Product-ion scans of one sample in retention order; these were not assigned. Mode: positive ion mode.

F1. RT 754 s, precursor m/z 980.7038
133.101/5.2
195.130/6.8
245.228/6.8
263.239/17.7
307.264/100.0
308.268/25.7
309.273/11.0
745.417/15.4
789.451/6.0
976.675/9.0
977.001/9.6
977.350/8.9
978.710/6.1
980.704/85.5

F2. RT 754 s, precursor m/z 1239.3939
133.085/6.1
195.123/7.6
239.152/6.2
245.227/8.3
263.237/13.4
307.194/4.5
307.263/87.5
308.268/19.6
309.281/4.5
351.296/4.6
1139.741/4.0
1236.893/5.0
1237.866/24.5
1239.393/100.0

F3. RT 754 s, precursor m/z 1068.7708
133.089/7.7
245.225/10.4
263.239/14.5
264.242/4.3
283.266/4.2
307.264/100.0
308.267/18.4
309.277/11.0
787.516/4.5
921.524/10.3
922.525/5.2
1064.730/14.9
1065.064/6.5
1068.761/76.7

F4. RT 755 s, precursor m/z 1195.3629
133.087/3.7
245.229/4.8
263.237/14.6
307.263/88.1
308.267/16.5
309.274/3.6
341.229/4.3
745.506/4.2
746.000/5.2
1183.756/10.5
1184.759/6.6
1185.755/4.4
1193.838/21.7
1195.368/100.0

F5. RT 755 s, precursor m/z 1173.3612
133.081/6.4
177.112/7.0
239.146/3.6
245.231/7.7
263.237/17.2
307.264/77.1
308.266/24.3
309.278/6.6
1051.661/6.2
1170.840/5.2
1171.343/6.3
1171.450/5.5
1171.829/39.5
1173.352/100.0

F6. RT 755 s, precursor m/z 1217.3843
133.087/9.7
177.111/5.6
195.120/5.4
239.149/7.3
245.229/12.2
263.239/15.7
264.246/4.3
289.255/4.7
307.263/87.7
308.269/16.5
309.275/4.0
1214.404/4.8
1215.844/25.6
1217.379/100.0

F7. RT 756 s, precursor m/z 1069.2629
89.060/4.6
97.102/4.1
133.086/6.6
149.134/4.6
245.224/12.1
246.227/3.7
263.236/16.2
307.264/92.2
308.265/18.3
309.275/9.1
311.286/3.7
921.530/9.8
1067.754/4.5
1069.265/100.0

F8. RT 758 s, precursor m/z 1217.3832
177.113/5.1
195.121/6.5
239.144/4.4
245.227/6.2
263.239/13.4
264.241/4.8
281.250/6.2
283.175/6.3
307.263/76.2
308.265/10.7
351.285/4.6
1214.402/4.9
1215.847/24.4
1217.383/100.0

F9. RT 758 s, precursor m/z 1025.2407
133.086/6.7
245.226/8.4
263.238/14.6
264.237/3.3
307.263/57.1
308.264/12.7
309.276/5.2
833.464/11.2
834.472/3.4
877.502/3.2
883.602/4.2
1021.024/3.5
1021.375/4.4
1025.244/100.0

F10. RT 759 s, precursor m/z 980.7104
133.087/5.5
137.131/4.9
245.227/12.4
263.234/18.6
265.252/4.8
307.263/100.0
308.268/13.4
309.273/6.6
745.419/11.3
746.418/7.6
976.683/10.3
977.020/7.3
978.007/5.0
980.705/72.5

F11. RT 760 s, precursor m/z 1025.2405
133.086/6.1
188.102/4.2
245.228/4.9
263.238/12.5
307.263/61.7
308.268/16.7
309.278/6.1
581.357/3.8
833.472/11.2
834.465/5.6
877.506/4.2
1021.052/4.2
1023.250/3.6
1025.240/100.0

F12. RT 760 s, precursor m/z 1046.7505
133.087/9.7
263.236/15.1
307.263/93.0
308.264/15.0
309.275/8.7
592.384/8.2
877.501/13.1
1043.052/9.8
1043.392/12.9
1043.714/19.8
1044.043/10.6
1044.392/10.6
1044.731/11.1
1046.750/100.0

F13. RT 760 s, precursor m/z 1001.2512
144.077/5.1
245.226/15.0
263.238/16.0
289.248/5.6
307.264/100.0
308.269/24.8
309.271/8.8
548.355/12.4
789.445/16.5
790.456/9.6
862.108/5.3
999.021/8.9
999.359/30.7
999.701/28.1

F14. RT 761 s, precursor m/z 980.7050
133.084/11.9
177.114/5.6
239.148/5.5
245.227/11.7
263.237/13.5
307.263/100.0
308.267/22.4
309.277/8.5
630.531/5.0
745.426/17.4
789.443/7.1
976.682/13.8
977.015/7.9
980.707/82.3

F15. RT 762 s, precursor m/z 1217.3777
89.062/4.6
133.086/10.6
177.112/6.5
239.150/9.1
245.226/6.4
246.231/4.6
263.235/21.0
264.241/5.7
307.263/74.1
308.268/15.1
309.270/5.7
1183.759/4.3
1215.853/22.3
1217.385/100.0

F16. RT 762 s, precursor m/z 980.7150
133.086/6.3
177.110/5.0
245.223/14.4
263.237/13.3
307.263/100.0
308.267/27.3
309.277/8.7
745.398/9.5
926.121/5.3
976.663/10.3
977.011/10.3
977.355/5.2
977.696/7.1
980.705/85.2

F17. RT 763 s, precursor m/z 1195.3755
133.089/2.9
163.150/3.2
245.227/7.1
263.239/14.3
289.256/3.7
307.263/87.5
308.266/19.2
309.271/3.4
385.263/3.2
745.508/3.7
1183.749/10.2
1184.755/4.7
1193.841/19.8
1195.371/100.0

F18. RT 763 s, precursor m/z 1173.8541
139.110/4.4
245.222/9.0
263.234/15.9
264.243/5.9
307.264/100.0
308.266/21.6
309.270/5.8
740.465/4.5
884.611/4.5
1170.836/5.7
1171.375/6.4
1171.820/42.6
1172.324/62.5
1173.858/88.1

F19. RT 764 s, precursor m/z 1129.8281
133.089/8.8
245.227/15.8
263.237/22.9
305.252/5.0
307.265/100.0
308.267/14.7
309.273/8.4
1007.645/7.7
1126.313/9.5
1126.798/18.3
1127.316/11.6
1127.802/46.6
1128.303/60.1
1129.831/65.6

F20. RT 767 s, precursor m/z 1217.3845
133.088/6.2
177.112/5.3
239.153/4.2
245.227/9.1
263.237/20.0
264.238/3.7
307.264/67.1
308.268/19.8
309.273/3.9
439.342/3.3
1183.753/6.1
1214.893/5.6
1215.846/23.1
1217.381/100.0

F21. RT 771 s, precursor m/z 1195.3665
133.084/4.5
245.226/6.7
263.237/15.3
281.248/3.9
307.263/100.0
308.264/20.6
309.277/4.9
745.506/3.5
746.004/3.6
1183.754/10.3
1184.762/5.7
1185.767/3.3
1193.834/22.2
1195.368/88.9

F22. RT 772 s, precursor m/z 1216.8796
133.084/9.3
165.163/6.1
177.113/6.6
195.125/4.9
239.149/11.0
245.227/8.3
263.238/24.7
283.176/6.0
307.263/100.0
308.265/18.1
309.276/7.9
333.276/4.9
1051.679/5.8
1216.874/84.4

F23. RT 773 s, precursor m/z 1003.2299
163.150/4.3
245.223/5.3
263.238/9.3
307.262/74.3
308.267/18.5
789.440/12.4
790.456/7.6
833.477/4.9
999.359/8.2
999.688/19.6
1000.030/10.9
1000.355/11.6
1000.750/5.0
1003.231/100.0

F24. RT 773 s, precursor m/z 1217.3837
133.089/8.4
163.148/3.6
195.122/3.6
239.148/5.3
245.228/7.0
263.236/13.3
307.264/59.8
308.267/12.8
327.202/4.8
363.242/3.2
1183.765/3.8
1215.364/3.8
1215.851/15.8
1217.381/100.0

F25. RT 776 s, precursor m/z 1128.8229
133.085/7.6
245.223/8.1
263.236/20.0
264.243/8.0
307.264/100.0
308.269/18.3
309.275/5.9
1007.641/11.5
1008.648/6.8
1125.805/5.8
1126.309/9.6
1126.808/13.9
1127.304/13.0
1128.824/85.0

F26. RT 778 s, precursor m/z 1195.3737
177.112/3.1
245.228/5.7
263.237/11.0
281.245/3.3
307.264/90.5
308.264/15.9
309.277/3.9
363.242/3.1
1183.749/9.5
1184.766/4.9
1192.900/3.5
1193.362/3.4
1193.834/16.2
1195.371/100.0

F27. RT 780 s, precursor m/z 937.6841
123.121/8.1
133.084/8.0
149.131/5.6
195.127/5.5
245.229/6.9
263.236/19.4
264.242/10.8
307.264/100.0
308.267/24.1
309.274/8.2
795.558/6.5
935.659/8.2
935.980/11.8
937.688/60.1

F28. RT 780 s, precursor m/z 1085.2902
133.090/8.5
195.122/5.8
245.223/6.8
263.240/18.6
307.263/100.0
308.266/30.7
309.278/12.4
311.290/5.7
1081.775/29.6
1082.274/45.0
1082.778/36.6
1083.076/5.5
1083.262/15.3
1083.774/53.5

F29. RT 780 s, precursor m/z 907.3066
133.088/10.9
177.114/5.6
239.147/7.3
245.230/6.9
263.237/14.0
307.264/75.8
308.268/18.2
309.277/6.9
657.367/4.8
766.478/4.4
773.430/5.7
787.523/5.9
905.656/9.8
907.302/100.0

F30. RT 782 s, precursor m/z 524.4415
88.077/5.5
100.074/7.2
165.092/70.0
191.139/41.2
522.492/5.8
522.599/100.0

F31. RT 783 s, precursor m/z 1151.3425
133.087/7.3
177.111/4.6
245.227/11.2
263.238/28.8
307.263/100.0
308.267/21.1
309.272/7.3
1007.649/7.8
1147.456/5.5
1148.131/4.2
1148.821/7.1
1149.325/5.2
1149.815/35.6
1151.349/76.8

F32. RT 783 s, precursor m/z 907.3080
133.086/9.6
177.116/7.8
195.122/4.5
245.225/6.6
263.236/10.8
306.213/6.2
307.263/96.5
308.267/25.8
309.277/4.6
766.965/6.8
773.431/7.3
773.929/5.4
788.984/4.5
907.302/100.0

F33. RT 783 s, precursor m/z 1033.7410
109.101/4.6
133.084/10.9
245.228/8.4
263.238/16.1
307.263/100.0
308.269/22.8
309.275/7.0
1029.715/11.1
1030.045/11.7
1030.377/8.5
1030.719/7.8
1031.237/8.1
1031.740/7.8
1033.741/28.4

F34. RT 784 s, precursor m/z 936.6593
123.117/4.2
133.086/9.3
137.133/3.6
166.094/4.2
177.114/3.8
245.225/6.7
263.237/17.7
307.263/100.0
308.268/21.3
309.274/6.6
625.384/5.0
833.460/4.2
906.126/3.8
936.654/43.6

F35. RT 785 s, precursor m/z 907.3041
89.062/4.8
133.086/11.0
177.111/6.1
245.226/7.7
263.236/12.6
283.175/5.6
307.264/100.0
308.265/21.8
309.276/8.0
328.224/6.8
765.498/4.8
766.973/4.7
905.669/5.9
907.304/72.1

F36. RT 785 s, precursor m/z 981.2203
89.060/4.0
133.085/6.5
177.114/6.5
195.123/4.3
245.228/7.4
263.237/15.8
264.240/3.8
307.263/100.0
308.265/26.5
309.274/5.5
745.417/7.7
979.655/4.1
979.700/4.2
981.216/68.2

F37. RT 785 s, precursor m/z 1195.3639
133.087/6.0
245.228/6.3
263.236/15.6
289.253/4.4
307.263/100.0
308.267/25.5
309.274/5.4
351.287/3.3
363.244/3.9
746.018/4.6
1183.753/8.8
1184.762/6.6
1193.841/16.3
1195.370/80.9

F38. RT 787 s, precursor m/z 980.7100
133.086/13.1
177.108/5.2
245.226/7.8
263.237/14.0
307.263/100.0
308.267/23.4
309.277/4.3
351.287/4.2
745.420/10.2
746.426/4.4
789.440/4.7
976.674/10.7
977.012/6.9
980.710/49.3

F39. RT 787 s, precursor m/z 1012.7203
133.086/12.0
177.112/5.4
245.227/5.9
263.238/11.5
307.263/100.0
308.267/19.9
309.275/8.0
1009.014/4.0
1009.417/4.7
1009.682/8.6
1010.027/6.3
1010.357/6.5
1010.689/5.1
1012.732/10.5

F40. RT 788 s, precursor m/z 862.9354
133.086/16.7
245.226/10.6
263.236/14.8
283.018/31.4
307.263/100.0
308.268/18.4
603.535/39.8
604.539/27.8
729.406/10.5
859.078/10.0
859.338/9.5
859.547/11.0
860.533/19.3
862.938/63.7

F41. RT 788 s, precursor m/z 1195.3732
89.061/4.2
109.101/5.6
133.087/8.6
239.151/3.9
263.236/19.3
281.249/5.8
307.263/100.0
308.266/23.7
309.268/5.3
351.289/4.6
1183.746/6.5
1184.758/5.8
1193.840/16.0
1195.372/79.0

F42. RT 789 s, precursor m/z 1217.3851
133.088/12.7
195.123/8.5
226.952/5.8
239.147/7.5
245.227/6.5
263.238/19.7
281.247/5.2
307.263/100.0
308.265/21.5
351.292/5.6
1215.144/7.0
1215.472/7.5
1215.829/24.7
1217.379/97.7

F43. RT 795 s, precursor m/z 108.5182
57.939/35.9
72.939/20.2
87.004/16.7
90.948/60.6
97.009/57.9
99.949/100.0
101.951/17.8

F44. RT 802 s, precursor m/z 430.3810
136.090/3.1
137.096/4.5
149.096/4.6
152.087/3.1
164.082/33.6
165.091/100.0
166.095/17.8
205.125/5.4
206.128/3.6
430.381/30.6

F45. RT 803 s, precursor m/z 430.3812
164.083/32.0
165.091/100.0
166.094/14.6
205.123/5.8
206.126/3.6
226.885/4.8
430.381/26.4

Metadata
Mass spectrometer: maXis
Study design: Untargeted LC-MS/MS metabolomics of non-fermented liquid foods and beverages such as sauces, juices, milks and sodas, from the Global FoodOmics project. Samples are ethanol extracts of diverse food items, with blanks and a standard mix as controls.
Method: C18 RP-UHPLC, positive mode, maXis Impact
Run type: blank
Dataset: GFOP - Food - Plate8 normalLQ
Keywords: Global FoodOmics, GFOP, food, beverage, liquid, metabolome
